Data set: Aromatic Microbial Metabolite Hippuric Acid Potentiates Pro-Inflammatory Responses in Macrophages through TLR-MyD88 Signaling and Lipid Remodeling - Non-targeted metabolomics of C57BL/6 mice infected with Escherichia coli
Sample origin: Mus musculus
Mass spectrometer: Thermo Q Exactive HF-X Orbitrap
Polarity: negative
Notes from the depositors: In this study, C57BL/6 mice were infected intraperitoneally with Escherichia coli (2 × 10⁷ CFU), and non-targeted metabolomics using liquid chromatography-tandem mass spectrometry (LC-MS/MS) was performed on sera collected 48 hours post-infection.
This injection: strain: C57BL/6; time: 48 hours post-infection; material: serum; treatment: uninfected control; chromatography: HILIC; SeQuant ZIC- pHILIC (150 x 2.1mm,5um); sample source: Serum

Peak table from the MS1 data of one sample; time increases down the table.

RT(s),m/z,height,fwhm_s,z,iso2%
470,138.0196,2.9e6,53,-,-
470,157.1234,2.3e6,27,-,-
470,145.0142,8.2e5,33,-,-
470,158.1187,4.6e5,11,-,-
470,185.0126,3.2e5,9,-,-
471,147.0299,1.9e6,53,-,-
471,154.0180,1.8e6,9,1,4
471,341.1719,5.2e5,10,1,-
471,413.0719,3.8e5,8,-,-
471,220.1191,3.8e5,10,-,-
471,217.1194,2.6e5,9,-,-
471,350.2285,2.6e5,8,-,-
472,245.0433,4.7e6,9,1,2
472,163.0401,4.8e5,9,-,-
472,189.0905,3.6e5,11,-,-
473,76.9700,1.1e6,10,-,-
473,95.9802,9.4e5,235,-,-
473,196.0649,4.6e5,8,-,-
473,272.0544,3.8e5,7,-,-
474,208.9347,2.3e6,9,-,-
474,91.0221,2.3e6,16,-,-
474,193.0134,2.0e6,8,-,-
474,210.9317,9.9e5,9,-,-
474,97.0043,7.7e5,4,-,-
474,195.0105,6.7e5,8,-,-
474,159.0775,5.4e5,10,-,-
474,165.0194,4.9e5,19,-,-
474,238.0253,4.4e5,8,-,-
474,286.9121,2.5e5,9,-,-
474,209.9342,2.4e5,9,-,-
476,101.0608,1.3e6,17,-,-
476,87.0451,1.1e6,10,-,-
476,391.1549,7.1e5,11,1,32
476,383.1227,5.4e5,7,1,-
476,160.0615,4.0e5,11,-,-
476,336.8986,4.0e5,17,1,21
476,158.0337,3.3e5,10,-,-
476,354.0320,3.3e5,10,-,-
477,93.0346,4.1e6,24,-,-
477,121.0295,1.8e6,148,-,-
477,338.1109,5.6e5,7,1,-
478,164.0388,1.8e6,10,-,-
478,114.0309,1.6e6,11,-,-
478,360.0929,5.2e5,9,-,-
479,217.0485,1.3e6,12,1,32
479,173.0931,9.4e5,3,-,-
479,315.0810,6.1e5,10,-,-
479,322.0829,2.6e5,8,-,-
480,95.9802,1.0e6,127,-,-
480,363.0797,6.8e5,7,1,-
481,368.1247,1.0e6,12,1,-
481,299.0248,9.1e5,11,-,-
481,337.0630,7.1e5,9,-,-
481,274.1047,4.3e5,10,1,-
481,399.0955,4.0e5,9,1,-
481,376.0060,2.9e5,10,-,-
482,363.0232,1.8e6,10,1,7
482,174.9567,1.3e6,11,-,-
482,285.0618,1.3e6,10,1,-
482,377.0023,1.1e6,11,1,-
482,384.1198,4.9e5,8,1,52
482,362.0268,4.3e5,10,-,-
482,395.0129,3.5e5,10,-,-
482,441.0005,3.0e5,10,1,-
483,385.1163,2.0e6,8,1,3
483,371.1369,1.4e6,8,1,-
483,285.0457,5.2e5,10,-,-
483,370.1404,3.4e5,8,-,-
483,387.0784,3.0e5,9,-,-
483,257.0781,2.7e5,9,-,-
483,331.1374,2.7e5,8,-,-
485,76.9701,1.2e6,25,-,-
485,332.1255,5.8e5,9,1,-
485,381.0849,2.6e5,11,-,-
486,129.0193,4.0e6,26,1,-
486,147.0299,3.8e6,16,-,-
486,116.9285,1.4e6,16,-,-
486,194.9059,1.1e6,17,-,-
486,383.1006,5.0e5,7,-,-
486,347.0586,3.9e5,7,-,-
486,232.9248,2.6e5,20,-,-
486,154.9474,2.5e5,16,-,-
486,284.1253,2.4e5,14,-,-
487,165.0405,3.9e6,6,-,-
487,102.0560,1.3e6,27,1,-
487,172.9579,1.2e6,20,-,-
487,75.0087,1.2e6,93,-,-
487,369.1212,1.0e6,9,1,-
487,170.9969,5.4e5,21,-,-
487,254.0155,4.8e5,15,-,-
487,253.0930,2.4e5,10,-,-
489,280.1039,4.1e5,9,-,-
489,182.0320,4.0e5,9,-,-
490,308.0989,1.4e6,11,1,-
490,239.1403,4.0e5,59,1,-
491,96.9698,3.9e6,3,1,-
491,179.0561,1.6e6,7,-,-
491,171.1390,1.0e6,69,-,-
491,96.9774,7.0e5,107,-,-
491,320.0923,3.6e5,10,-,-
492,91.0221,2.3e6,22,-,-
492,215.0329,2.1e6,9,-,-
492,967.0204,2.9e5,12,-,-
494,966.6861,7.2e5,12,-,-
494,869.8168,3.8e5,10,-,-
494,869.9168,3.1e5,11,-,-
494,869.6164,2.6e5,7,2,-
495,143.1077,2.2e6,60,-,-
495,87.0451,1.1e6,14,-,-
495,966.4637,7.8e5,12,3,-
495,966.2410,4.5e5,11,3,-
495,869.7164,3.9e5,11,-,-
496,157.1234,2.1e6,8,-,-
496,870.0168,3.1e5,9,-,-
497,113.0244,4.7e6,5,-,-
497,175.0248,4.4e6,5,-,-
497,191.0198,3.9e6,5,-,-
497,147.0299,3.3e6,5,-,-
497,134.8946,2.4e5,6,-,-
498,174.0170,3.1e6,6,-,-
498,84.0091,2.4e6,36,-,-
498,237.1246,1.9e6,20,-,-
498,123.9020,1.5e6,26,-,-
498,966.3526,7.0e5,11,1,-
498,125.9002,5.5e5,36,-,-
498,125.8991,3.8e5,27,-,-
499,129.0193,4.1e6,9,-,-
499,161.0456,3.1e6,6,-,-
499,138.0196,2.8e6,9,-,-
499,119.0349,2.0e6,5,-,-
499,361.0075,1.6e6,20,1,9
499,115.0764,1.6e6,114,1,-
499,101.0607,1.4e6,47,-,-
499,353.0900,5.9e5,9,1,-
499,360.0112,4.9e5,14,-,-
499,105.9359,2.6e5,28,-,-
500,93.0346,4.1e6,11,-,-
500,245.0126,3.3e6,5,-,-
500,85.0295,1.7e6,7,-,-
500,521.0992,4.8e5,16,-,-
500,124.0403,3.5e5,54,-,-
502,131.0349,1.4e6,6,-,-
502,95.0138,1.1e6,6,-,-
502,383.1146,2.4e5,9,-,-
503,116.9285,1.6e6,17,-,-
503,463.0938,1.1e6,10,1,-
503,282.0336,6.3e5,12,-,-
503,503.2115,5.4e5,10,1,-
503,83.0138,5.4e5,7,-,-
503,462.0973,3.0e5,10,-,-
503,367.0949,2.8e5,7,-,-
503,417.1883,2.5e5,44,-,-
504,174.0170,4.5e6,10,1,-
504,283.0300,2.7e6,12,1,4
504,123.9020,1.3e6,9,-,-
504,369.1097,1.2e6,13,1,-
504,275.0233,1.2e6,11,-,-
504,209.0303,1.1e6,17,-,-
504,242.0519,1.0e6,40,-,-
504,424.1149,7.8e5,18,-,-
504,445.0829,7.4e5,13,-,-
504,227.1039,6.7e5,15,-,-
504,416.1791,6.1e5,8,-,-
504,122.0026,5.5e5,10,-,-
504,246.0160,4.3e5,15,-,-
504,549.1744,2.7e5,11,-,-
504,247.0084,2.6e5,10,-,-
504,353.0729,2.4e5,11,-,-
505,84.0091,2.2e6,7,-,-
505,132.8678,6.4e5,12,-,-
505,118.9805,4.0e5,9,-,-
505,79.9573,3.8e5,4,-,-
505,367.0918,3.5e5,11,-,-
505,379.0692,3.2e5,15,-,-
505,427.1264,2.5e5,13,-,-
505,221.0101,2.4e5,8,-,-
506,180.0595,2.2e6,7,-,-
506,99.0087,8.4e5,9,-,-
506,401.0760,7.6e5,8,-,-
506,141.0169,7.2e5,15,-,-
506,288.1203,7.2e5,9,-,-
506,153.0169,4.8e5,13,-,-
506,132.0665,3.9e5,10,-,-
506,148.9911,2.5e5,10,-,-
507,547.1694,4.9e6,12,1,-
507,93.0345,4.2e6,17,-,-
507,85.0295,3.5e6,7,-,-
507,138.0196,3.1e6,22,-,-
507,425.1112,3.0e6,22,1,4
507,273.0076,1.3e6,11,1,-
507,546.1732,1.3e6,12,-,-
507,205.0354,1.0e6,11,-,-
507,83.0139,9.1e5,29,-,-
507,390.1444,5.3e5,16,-,-
507,91.7774,4.9e5,16,-,-
507,277.0331,4.8e5,11,-,-
507,91.7784,4.3e5,15,-,-
507,115.0036,3.7e5,13,-,-
507,349.1619,2.7e5,9,-,-
507,193.0354,2.5e5,12,-,-
